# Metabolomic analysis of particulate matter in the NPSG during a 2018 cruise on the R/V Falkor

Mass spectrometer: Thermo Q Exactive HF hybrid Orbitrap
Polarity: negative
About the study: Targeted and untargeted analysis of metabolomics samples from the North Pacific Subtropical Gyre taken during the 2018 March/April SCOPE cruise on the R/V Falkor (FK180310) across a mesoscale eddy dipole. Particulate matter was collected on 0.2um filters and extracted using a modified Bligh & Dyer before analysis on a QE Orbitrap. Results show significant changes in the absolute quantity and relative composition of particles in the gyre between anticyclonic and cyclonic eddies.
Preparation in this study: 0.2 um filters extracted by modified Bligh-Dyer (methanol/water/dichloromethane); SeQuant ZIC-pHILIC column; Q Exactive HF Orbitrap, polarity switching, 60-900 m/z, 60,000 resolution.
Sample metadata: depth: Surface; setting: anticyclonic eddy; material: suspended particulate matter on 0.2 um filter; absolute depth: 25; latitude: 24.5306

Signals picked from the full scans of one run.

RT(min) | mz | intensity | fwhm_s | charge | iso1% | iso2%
16.92 | 118.040 | 7.2e5 | 11 | - | - | -
16.93 | 61.001 | 8.9e5 | 17 | - | - | -
16.99 | 76.990 | 1.3e6 | 218 | - | - | -
17.05 | 60.983 | 9.8e5 | 18 | - | - | -
17.08 | 66.009 | 7.2e5 | 3 | - | - | -
17.10 | 106.040 | 9.4e6 | 5 | 1 | 5 | 2
17.10 | 107.035 | 3.5e6 | 5 | 1 | 5 | -
17.10 | 109.040 | 3.0e6 | 10 | - | - | -
17.10 | 83.024 | 2.8e6 | 8 | - | - | -
17.10 | 91.029 | 1.7e6 | 10 | - | - | -
17.10 | 132.056 | 1.7e6 | 12 | 1 | 10 | -
17.10 | 145.051 | 1.6e6 | 4 | - | - | -
17.10 | 68.013 | 1.3e6 | 6 | - | - | -
17.10 | 92.024 | 1.2e6 | 4 | - | - | -
17.10 | 65.013 | 1.1e6 | 5 | - | - | -
17.10 | 148.051 | 1.0e6 | 4 | - | - | -
17.10 | 136.051 | 1.0e6 | 6 | - | - | -
17.10 | 82.029 | 8.8e5 | 7 | - | - | -
17.10 | 134.035 | 8.5e5 | 5 | - | - | -
17.10 | 122.035 | 8.5e5 | 9 | - | - | -
17.10 | 105.045 | 8.4e5 | 4 | - | - | -
17.10 | 163.062 | 8.2e5 | 4 | - | - | -
17.10 | 131.035 | 7.8e5 | 5 | - | - | -
17.10 | 130.040 | 7.6e5 | 5 | - | - | -
17.10 | 120.056 | 7.4e5 | 9 | - | - | -
17.10 | 107.024 | 7.3e5 | 5 | - | - | -
17.16 | 96.959 | 1.6e6 | 13 | - | - | -
17.33 | 132.983 | 2.0e6 | 65 | - | - | -
17.34 | 94.979 | 1.5e6 | 6 | - | - | -
17.37 | 61.001 | 8.4e5 | 5 | - | - | -
17.50 | 60.983 | 1.0e6 | 16 | - | - | -
17.53 | 94.979 | 1.5e6 | 21 | - | - | -
17.53 | 61.001 | 9.0e5 | 19 | - | - | -
17.54 | 107.035 | 3.0e6 | 4 | - | - | -
17.54 | 145.051 | 1.1e6 | 5 | - | - | -
17.54 | 131.035 | 8.0e5 | 11 | - | - | -
17.54 | 118.040 | 7.9e5 | 4 | - | - | -
17.54 | 130.040 | 7.7e5 | 4 | - | - | -
17.62 | 83.024 | 1.7e6 | 7 | - | - | -
17.66 | 60.983 | 1.1e6 | 18 | - | - | -
17.79 | 148.961 | 8.6e5 | 299 | - | - | -
17.82 | 83.024 | 2.1e6 | 8 | - | - | -
17.82 | 109.040 | 2.1e6 | 9 | - | - | -
17.82 | 68.013 | 8.6e5 | 8 | - | - | -
17.82 | 65.013 | 7.1e5 | 7 | - | - | -
17.92 | 61.001 | 1.1e6 | 143 | - | - | -
17.94 | 60.983 | 1.0e6 | 22 | - | - | -
18.03 | 106.040 | 7.0e6 | 21 | - | - | -
18.03 | 107.035 | 2.9e6 | 21 | - | - | -
18.03 | 132.983 | 1.8e6 | 32 | - | - | -
18.03 | 132.056 | 1.6e6 | 22 | 1 | 6 | -
18.03 | 122.035 | 8.3e5 | 13 | - | - | -
18.04 | 136.051 | 7.5e5 | 18 | - | - | -
18.04 | 92.024 | 7.3e5 | 21 | - | - | -
18.08 | 60.983 | 1.0e6 | 21 | - | - | -
18.09 | 94.979 | 1.5e6 | 18 | - | - | -
18.14 | 213.078 | 1.2e6 | 469 | - | - | -
18.15 | 68.013 | 1.1e6 | 11 | - | - | -
18.18 | 94.979 | 1.4e6 | 10 | - | - | -
18.21 | 60.982 | 8.0e5 | 7 | - | - | -
18.26 | 109.040 | 2.4e6 | 19 | - | - | -
18.26 | 156.012 | 1.4e6 | 485 | - | - | -
18.27 | 91.029 | 1.2e6 | 21 | - | - | -
18.33 | 60.983 | 1.0e6 | 10 | - | - | -
18.38 | 94.979 | 1.5e6 | 5 | - | - | -
18.38 | 131.035 | 8.6e5 | 4 | - | - | -
18.38 | 122.035 | 7.3e5 | 4 | - | - | -
18.38 | 118.040 | 7.2e5 | 4 | - | - | -
18.44 | 76.990 | 1.2e6 | 102 | - | - | -
18.56 | 60.983 | 1.0e6 | 29 | - | - | -
18.58 | 132.983 | 1.7e6 | 12 | - | - | -
18.67 | 94.979 | 1.3e6 | 6 | - | - | -
18.70 | 132.983 | 1.8e6 | 11 | - | - | -
18.72 | 122.967 | 2.5e6 | 4 | - | - | -
18.72 | 100.984 | 2.5e6 | 4 | - | - | -
18.72 | 180.958 | 1.5e6 | 4 | - | - | -
18.72 | 80.011 | 8.2e5 | 4 | - | - | -
18.76 | 60.983 | 9.9e5 | 11 | - | - | -
18.82 | 83.024 | 3.2e6 | 7 | - | - | -
18.82 | 68.013 | 1.5e6 | 6 | - | - | -
18.82 | 65.013 | 1.1e6 | 6 | - | - | -
18.82 | 136.051 | 1.1e6 | 12 | - | - | -
18.82 | 107.024 | 8.5e5 | 8 | - | - | -
18.82 | 82.029 | 7.8e5 | 21 | - | - | -
18.82 | 66.009 | 7.4e5 | 4 | - | - | -
18.82 | 81.045 | 7.2e5 | 11 | - | - | -
18.85 | 94.979 | 1.3e6 | 16 | - | - | -
18.88 | 132.056 | 1.3e6 | 17 | 1 | 9 | -
18.88 | 145.051 | 1.2e6 | 13 | - | - | -
18.88 | 122.035 | 9.5e5 | 10 | - | - | -
18.91 | 132.983 | 1.5e6 | 5 | - | - | -
18.98 | 132.983 | 1.6e6 | 29 | - | - | -
19.04 | 94.979 | 1.4e6 | 5 | - | - | -
19.08 | 90.970 | 3.9e6 | 240 | - | - | -
19.13 | 94.979 | 1.4e6 | 22 | - | - | -
19.28 | 131.035 | 8.4e5 | 9 | - | - | -
19.28 | 118.040 | 8.2e5 | 8 | - | - | -
19.31 | 105.045 | 7.6e5 | 9 | - | - | -
19.33 | 109.040 | 2.9e6 | 16 | - | - | -
19.33 | 132.056 | 1.7e6 | 21 | - | - | -
19.33 | 148.051 | 1.0e6 | 12 | - | - | -
19.33 | 134.035 | 7.7e5 | 8 | - | - | -
19.36 | 100.984 | 1.8e6 | 6 | - | - | -
19.39 | 61.000 | 1.1e6 | 23 | - | - | -
19.50 | 94.979 | 1.2e6 | 125 | - | - | -
19.51 | 140.965 | 3.3e6 | 29 | 1 | 13 | -
19.51 | 156.942 | 1.4e6 | 29 | - | - | -
19.58 | 180.957 | 5.2e6 | 41 | 1 | 12 | -
19.58 | 61.001 | 1.0e6 | 10 | - | - | -
19.60 | 60.983 | 1.2e6 | 43 | - | - | -
19.60 | 222.915 | 1.1e6 | 46 | - | - | -
19.64 | 83.024 | 3.1e6 | 7 | - | - | -
19.64 | 65.013 | 1.5e6 | 5 | - | - | -
19.64 | 262.908 | 1.0e6 | 40 | - | - | -
19.64 | 82.029 | 1.0e6 | 8 | - | - | -
19.64 | 61.996 | 8.9e5 | 711 | - | - | -
19.64 | 66.009 | 7.6e5 | 10 | - | - | -
19.66 | 246.930 | 4.6e6 | 48 | - | - | -
19.66 | 68.013 | 1.5e6 | 10 | - | - | -
19.69 | 60.983 | 1.1e6 | 7 | - | - | -
19.72 | 62.996 | 6.3e6 | 712 | - | - | -
19.72 | 131.035 | 9.4e5 | 13 | - | - | -
19.72 | 130.040 | 7.4e5 | 13 | - | - | -
19.73 | 286.923 | 1.9e6 | 49 | - | - | -
19.73 | 378.874 | 1.0e6 | 40 | - | - | -
19.77 | 106.040 | 8.3e6 | 14 | - | - | -
19.77 | 107.035 | 3.4e6 | 14 | - | - | -
19.77 | 83.024 | 3.3e6 | 6 | - | - | -
19.77 | 312.902 | 2.8e6 | 45 | - | - | -
19.77 | 91.029 | 1.7e6 | 15 | - | - | -
19.77 | 145.051 | 1.3e6 | 13 | - | - | -
19.77 | 136.051 | 1.0e6 | 14 | - | - | -
19.77 | 92.024 | 9.6e5 | 22 | - | - | -
19.77 | 122.035 | 9.0e5 | 8 | - | - | -
19.77 | 120.056 | 7.9e5 | 13 | - | - | -
19.77 | 248.928 | 7.9e5 | 40 | - | - | -
19.77 | 121.051 | 7.3e5 | 8 | - | - | -
19.78 | 418.867 | 2.2e6 | 45 | 1 | 20 | -
19.78 | 352.895 | 2.1e6 | 56 | 1 | 18 | -
19.78 | 524.831 | 1.1e6 | 59 | - | - | -
19.80 | 328.880 | 1.1e6 | 40 | - | - | -
19.81 | 250.921 | 2.0e6 | 50 | - | - | -
19.81 | 60.983 | 9.9e5 | 8 | - | - | -
19.88 | 356.885 | 3.5e6 | 76 | - | - | -
19.91 | 61.995 | 8.6e6 | 712 | - | - | -
19.97 | 283.906 | 1.6e6 | 57 | - | - | -
19.97 | 65.013 | 7.7e5 | 4 | - | - | -
20.02 | 336.889 | 3.6e6 | 70 | 1 | 16 | -
20.05 | 389.871 | 3.1e6 | 73 | 2 | 24 | -
20.05 | 357.386 | 9.5e5 | 37 | - | - | -
20.05 | 60.983 | 9.5e5 | 9 | - | - | -
20.05 | 458.859 | 7.5e5 | 52 | - | - | -
20.06 | 303.903 | 3.0e6 | 72 | - | - | -
20.06 | 621.794 | 1.2e6 | 22 | - | - | -
20.06 | 364.873 | 8.7e5 | 52 | - | - | -
20.06 | 337.390 | 7.9e5 | 39 | - | - | -
20.06 | 357.885 | 7.5e5 | 42 | - | - | -
20.08 | 60.992 | 5.9e8 | 712 | - | - | -
20.08 | 409.868 | 3.0e6 | 83 | - | - | -
20.14 | 291.896 | 8.5e5 | 49 | - | - | -
20.15 | 495.836 | 2.3e6 | 110 | - | - | -
20.15 | 344.877 | 9.8e5 | 58 | - | - | -
20.17 | 462.850 | 2.5e6 | 78 | 1 | 24 | -
20.18 | 515.832 | 2.3e6 | 100 | - | - | -
20.18 | 68.013 | 1.5e6 | 5 | - | - | -
20.18 | 397.859 | 1.0e6 | 51 | - | - | -
20.18 | 410.368 | 9.2e5 | 68 | - | - | -
20.20 | 442.851 | 1.5e6 | 78 | - | - | -
20.26 | 61.001 | 1.2e6 | 65 | - | - | -
20.27 | 60.967 | 9.1e5 | 5 | - | - | -
20.33 | 164.964 | 1.0e6 | 110 | - | - | -
20.35 | 163.963 | 1.3e6 | 108 | - | - | -
20.36 | 417.857 | 9.3e5 | 51 | - | - | -
20.39 | 450.842 | 8.6e5 | 59 | - | - | -
20.42 | 84.990 | 1.6e6 | 34 | - | - | -
20.43 | 60.983 | 1.2e6 | 35 | - | - | -
20.51 | 162.959 | 9.4e7 | 113 | - | - | -
20.51 | 503.824 | 7.5e5 | 37 | - | - | -
20.52 | 60.983 | 1.2e6 | 26 | - | - | -
20.55 | 311.892 | 9.0e5 | 61 | - | - | -
20.57 | 132.056 | 1.2e6 | 32 | - | - | -
20.58 | 107.024 | 7.8e5 | 7 | - | - | -
20.60 | 83.024 | 4.4e6 | 5 | - | - | -
20.60 | 68.013 | 2.3e6 | 4 | - | - | -
20.60 | 92.024 | 1.3e6 | 5 | - | - | -
20.60 | 65.013 | 1.3e6 | 6 | - | - | -
20.60 | 82.029 | 1.1e6 | 4 | - | - | -
20.60 | 148.051 | 1.0e6 | 5 | - | - | -
20.60 | 65.997 | 8.8e5 | 6 | - | - | -
20.60 | 81.045 | 8.4e5 | 10 | - | - | -
20.60 | 95.024 | 7.4e5 | 9 | - | - | -
20.61 | 60.983 | 1.1e6 | 13 | - | - | -
20.64 | 229.935 | 3.0e6 | 105 | - | - | -
20.68 | 61.001 | 1.1e6 | 22 | - | - | -
20.73 | 548.817 | 2.3e6 | 67 | 1 | 30 | -
20.73 | 189.942 | 1.1e6 | 110 | - | - | -
20.74 | 402.872 | 1.8e6 | 85 | - | - | -
20.79 | 230.936 | 1.7e6 | 102 | - | - | -
20.79 | 568.813 | 1.6e6 | 67 | - | - | -
20.80 | 61.001 | 1.1e6 | 40 | - | - | -
20.80 | 864.718 | 9.1e5 | 12 | - | - | -
20.82 | 68.013 | 1.5e6 | 9 | - | - | -
20.83 | 83.024 | 3.3e6 | 16 | - | - | -
20.83 | 92.024 | 9.9e5 | 4 | - | - | -
20.83 | 122.035 | 7.4e5 | 12 | - | - | -
20.85 | 188.939 | 4.0e7 | 113 | - | - | -
20.86 | 312.915 | 7.3e6 | 90 | - | - | -
20.86 | 296.908 | 1.3e6 | 102 | - | - | -
20.89 | 106.040 | 6.1e6 | 11 | - | - | -
20.89 | 145.051 | 8.7e5 | 10 | - | - | -
20.89 | 136.051 | 7.8e5 | 9 | - | - | -
20.89 | 163.062 | 7.5e5 | 15 | - | - | -
20.90 | 314.900 | 6.2e6 | 75 | - | - | -
20.95 | 228.932 | 1.1e8 | 108 | - | - | -
20.95 | 122.966 | 4.0e7 | 114 | 1 | 1 | -
20.95 | 206.950 | 6.0e6 | 100 | - | - | -
20.95 | 825.730 | 2.3e6 | 54 | - | - | -
20.95 | 442.867 | 8.6e5 | 59 | - | - | -
20.95 | 780.742 | 8.2e5 | 11 | - | - | -
20.96 | 400.868 | 1.2e8 | 90 | - | - | -
20.96 | 334.897 | 8.4e7 | 98 | - | - | -
20.96 | 294.904 | 8.0e7 | 100 | - | - | -
20.96 | 367.882 | 5.2e7 | 71 | - | - | -
20.96 | 347.886 | 5.2e7 | 75 | - | - | -
20.96 | 440.861 | 3.7e7 | 91 | - | - | -
20.96 | 506.833 | 2.8e7 | 75 | - | - | -
20.96 | 771.744 | 7.7e6 | 47 | - | - | -
20.96 | 96.987 | 5.0e6 | 88 | - | - | -
20.96 | 256.927 | 3.8e6 | 100 | - | - | -
20.96 | 732.093 | 2.7e6 | 27 | - | - | -
20.96 | 295.405 | 1.8e6 | 71 | - | - | -
20.96 | 758.751 | 1.4e6 | 51 | - | - | -
20.96 | 866.715 | 9.6e5 | 35 | - | - | -
20.96 | 754.418 | 8.8e5 | 17 | - | - | -
20.96 | 646.791 | 7.7e5 | 6 | - | - | -
20.98 | 140.977 | 7.2e6 | 100 | - | - | -
20.99 | 739.760 | 1.2e6 | 40 | - | - | -
21.02 | 60.870 | 7.4e5 | 8 | - | - | -
21.02 | 782.076 | 7.1e5 | 22 | - | - | -
21.04 | 60.983 | 1.1e6 | 24 | - | - | -
21.05 | 348.388 | 4.7e6 | 71 | 2 | 52 | -
21.07 | 401.871 | 6.8e6 | 75 | - | - | -
21.07 | 401.370 | 5.3e6 | 69 | - | - | -
21.07 | 767.415 | 2.1e6 | 31 | - | - | -
21.07 | 772.246 | 1.7e6 | 35 | 2 | 81 | -
21.07 | 165.973 | 1.6e6 | 50 | - | - | -
21.07 | 860.048 | 1.4e6 | 23 | - | - | -
21.07 | 580.813 | 1.3e6 | 15 | - | - | -
21.07 | 897.705 | 7.3e5 | 35 | - | - | -
21.08 | 718.762 | 1.8e7 | 51 | - | - | -
21.08 | 791.740 | 5.4e6 | 50 | - | - | -
21.08 | 484.851 | 4.6e6 | 88 | - | - | -
21.08 | 272.922 | 4.3e6 | 105 | - | - | -
21.08 | 844.722 | 3.5e6 | 38 | - | - | -
21.08 | 368.884 | 3.1e6 | 63 | - | - | -
21.08 | 613.299 | 2.8e6 | 41 | 2 | 121 | -
21.08 | 754.083 | 2.8e6 | 36 | - | - | -
21.08 | 666.281 | 2.3e6 | 40 | 2 | 86 | -
21.08 | 760.751 | 1.9e6 | 41 | - | - | -
21.08 | 877.708 | 1.9e6 | 25 | 1 | 32 | -
21.08 | 590.816 | 1.7e6 | 54 | - | - | -
21.08 | 356.904 | 9.7e5 | 92 | - | - | -
21.08 | 168.972 | 9.6e5 | 48 | - | - | -
21.10 | 84.990 | 2.0e6 | 63 | - | - | -
21.10 | 441.864 | 1.9e6 | 90 | - | - | -
21.10 | 643.798 | 1.6e6 | 49 | - | - | -
21.10 | 621.819 | 9.7e5 | 11 | - | - | -
21.10 | 825.228 | 9.4e5 | 37 | - | - | -
21.10 | 537.833 | 7.9e5 | 17 | - | - | -
21.10 | 845.224 | 7.3e5 | 17 | - | - | -
21.11 | 612.797 | 4.0e7 | 63 | 1 | 9 | -
21.11 | 685.776 | 1.3e7 | 49 | - | - | -
21.11 | 453.851 | 6.0e6 | 63 | - | - | -
21.11 | 696.775 | 2.5e6 | 38 | - | - | -
21.11 | 813.733 | 1.6e6 | 39 | - | - | -
21.12 | 686.277 | 2.1e6 | 54 | - | - | -
21.12 | 336.901 | 1.7e6 | 97 | - | - | -
21.12 | 633.795 | 1.3e6 | 37 | - | - | -
21.12 | 674.801 | 8.2e5 | 10 | - | - | -
21.12 | 767.749 | 7.5e5 | 30 | - | - | -
21.14 | 732.428 | 7.5e5 | 21 | 3 | 102 | -
21.15 | 60.008 | 4.6e6 | 49 | - | - | -
21.17 | 824.726 | 2.1e7 | 54 | - | - | -
21.17 | 665.780 | 1.6e7 | 49 | - | - | -
21.17 | 546.825 | 1.6e7 | 72 | - | - | -
21.17 | 632.793 | 1.2e7 | 54 | - | - | -
21.17 | 526.828 | 5.9e6 | 49 | - | - | -
21.17 | 190.954 | 4.1e6 | 104 | - | - | -
21.17 | 377.902 | 4.1e6 | 31 | 1 | 5 | -
21.17 | 683.440 | 3.2e6 | 42 | - | - | -
21.17 | 802.740 | 3.0e6 | 41 | - | - | -
21.17 | 789.405 | 2.3e6 | 23 | - | - | -
21.17 | 580.313 | 1.6e6 | 49 | - | - | -
21.17 | 483.867 | 1.5e6 | 30 | - | - | -
21.17 | 838.058 | 1.4e6 | 26 | - | - | -
21.17 | 792.242 | 9.9e5 | 47 | 2 | 86 | -
21.17 | 614.801 | 9.6e5 | 73 | - | - | -
21.18 | 417.895 | 2.5e6 | 30 | - | - | -
21.18 | 402.884 | 2.3e6 | 69 | - | - | -
21.18 | 454.352 | 9.2e5 | 51 | 2 | 72 | -
21.20 | 295.907 | 3.0e6 | 101 | - | - | -
21.21 | 560.317 | 2.2e6 | 53 | - | - | -
21.21 | 633.295 | 2.1e6 | 44 | - | - | -
21.21 | 719.766 | 2.1e6 | 38 | - | - | -
21.21 | 648.119 | 1.0e6 | 32 | - | - | -
21.21 | 676.111 | 7.3e5 | 30 | - | - | -
21.23 | 144.975 | 2.5e7 | 66 | - | - | -
21.23 | 579.811 | 1.1e7 | 53 | - | - | -
21.23 | 738.758 | 8.3e6 | 48 | - | - | -
21.23 | 184.967 | 7.7e6 | 108 | - | - | -
21.23 | 106.040 | 7.5e6 | 14 | - | - | -
21.23 | 311.931 | 5.5e6 | 34 | - | - | -
21.23 | 654.788 | 5.2e6 | 53 | 1 | 15 | -
21.23 | 271.938 | 5.1e6 | 36 | - | - | -
21.23 | 205.965 | 2.9e6 | 39 | - | - | -
21.23 | 161.975 | 2.4e6 | 41 | - | - | -
21.23 | 245.959 | 1.1e6 | 38 | - | - | -
21.23 | 547.829 | 1.1e6 | 70 | - | - | -
21.23 | 683.775 | 1.0e6 | 20 | 3 | 63 | -
21.23 | 655.289 | 1.0e6 | 33 | 2 | 76 | -
21.24 | 166.957 | 1.6e7 | 115 | - | - | -
21.24 | 335.900 | 3.3e6 | 96 | - | - | -
21.24 | 362.892 | 3.1e6 | 89 | - | - | -
21.24 | 100.000 | 2.1e6 | 49 | - | - | -
21.24 | 145.983 | 2.0e6 | 114 | - | - | -
21.24 | 727.755 | 7.3e5 | 6 | 1 | 51 | -
21.26 | 559.815 | 1.6e7 | 54 | 1 | 10 | -
21.26 | 719.264 | 2.0e6 | 51 | - | - | -
21.26 | 739.260 | 1.6e6 | 48 | - | - | -
21.26 | 150.962 | 1.5e6 | 103 | - | - | -
21.26 | 686.778 | 1.3e6 | 41 | - | - | -
21.26 | 128.979 | 7.8e5 | 63 | - | - | -
21.26 | 527.331 | 7.2e5 | 16 | 2 | 66 | -
21.29 | 183.983 | 1.2e6 | 43 | - | - | -
21.30 | 100.984 | 3.9e7 | 87 | - | - | -
21.30 | 601.804 | 3.2e6 | 63 | - | - | -
21.30 | 707.769 | 2.3e6 | 54 | - | - | -
21.30 | 378.886 | 1.4e6 | 66 | - | - | -
21.32 | 80.011 | 7.8e6 | 109 | - | - | -
21.32 | 652.790 | 2.9e6 | 54 | - | - | -
21.32 | 749.762 | 1.9e6 | 19 | - | - | -
21.32 | 468.856 | 1.8e6 | 55 | - | - | -
21.32 | 61.001 | 1.1e6 | 34 | - | - | -
21.32 | 145.051 | 1.1e6 | 10 | - | - | -
21.32 | 120.056 | 8.4e5 | 12 | - | - | -
21.32 | 124.001 | 7.6e5 | 63 | - | - | -
21.33 | 268.925 | 3.4e7 | 100 | 1 | 3 | -
21.33 | 106.040 | 9.3e6 | 9 | 1 | 5 | -
21.33 | 83.024 | 4.5e6 | 5 | - | - | -
21.33 | 107.035 | 2.3e6 | 13 | - | - | -
21.33 | 68.013 | 2.2e6 | 5 | - | - | -
21.33 | 507.836 | 1.8e6 | 75 | 1 | 39 | -
21.33 | 65.013 | 1.4e6 | 4 | - | - | -
21.33 | 136.051 | 1.0e6 | 5 | - | - | -
21.33 | 92.024 | 1.0e6 | 18 | - | - | -
21.33 | 82.029 | 9.7e5 | 11 | - | - | -
21.33 | 65.997 | 9.3e5 | 5 | - | - | -
21.33 | 148.051 | 8.5e5 | 10 | - | - | -
21.33 | 122.035 | 8.3e5 | 15 | - | - | -
21.33 | 95.024 | 8.0e5 | 12 | - | - | -
21.35 | 368.384 | 4.5e6 | 71 | - | - | -
21.35 | 769.771 | 7.2e5 | 26 | - | - | -
21.36 | 826.731 | 1.1e6 | 58 | - | - | -
21.37 | 587.798 | 1.9e6 | 19 | 1 | 17 | -
21.37 | 480.853 | 1.0e6 | 80 | - | - | -
21.37 | 737.420 | 7.3e5 | 12 | - | - | -
21.39 | 96.987 | 5.0e6 | 23 | - | - | -
21.39 | 832.713 | 9.6e5 | 19 | 1 | 47 | -
21.39 | 230.947 | 8.2e5 | 55 | - | - | -
21.40 | 296.919 | 3.5e6 | 92 | 1 | 7 | -
21.40 | 719.097 | 8.8e5 | 5 | - | - | -
21.40 | 661.450 | 7.3e5 | 12 | - | - | -
21.42 | 620.784 | 3.5e6 | 22 | - | - | -
21.42 | 673.767 | 3.0e6 | 28 | 1 | 32 | 11
21.42 | 640.780 | 2.9e6 | 22 | - | - | -
21.42 | 726.749 | 2.8e6 | 14 | - | - | -
21.42 | 840.700 | 2.3e6 | 19 | - | - | -
21.42 | 779.731 | 1.8e6 | 19 | 1 | 50 | -
21.42 | 662.774 | 1.4e6 | 23 | - | - | -
21.42 | 734.736 | 1.3e6 | 21 | - | - | -
21.42 | 420.864 | 1.1e6 | 23 | - | - | -
21.42 | 724.087 | 1.0e6 | 15 | - | - | -
21.42 | 759.408 | 7.9e5 | 14 | - | - | -
21.43 | 852.712 | 1.0e6 | 27 | - | - | -
21.43 | 688.765 | 1.0e6 | 11 | - | - | -
21.45 | 202.952 | 4.4e6 | 105 | - | - | -
21.45 | 609.791 | 9.0e5 | 19 | - | - | -
21.46 | 746.747 | 2.4e6 | 28 | - | - | -
21.46 | 60.983 | 1.0e6 | 12 | - | - | -
21.48 | 106.040 | 5.2e6 | 4 | - | - | -
21.48 | 456.835 | 3.8e6 | 14 | 1 | 6 | -
21.48 | 116.958 | 1.0e6 | 19 | - | - | -
21.51 | 244.906 | 5.4e6 | 19 | - | - | -
21.51 | 355.873 | 5.2e6 | 23 | 1 | 11 | -
21.51 | 204.913 | 3.7e6 | 12 | - | - | -
21.51 | 628.771 | 2.7e6 | 17 | - | - | -
21.51 | 138.941 | 1.0e6 | 14 | - | - | -
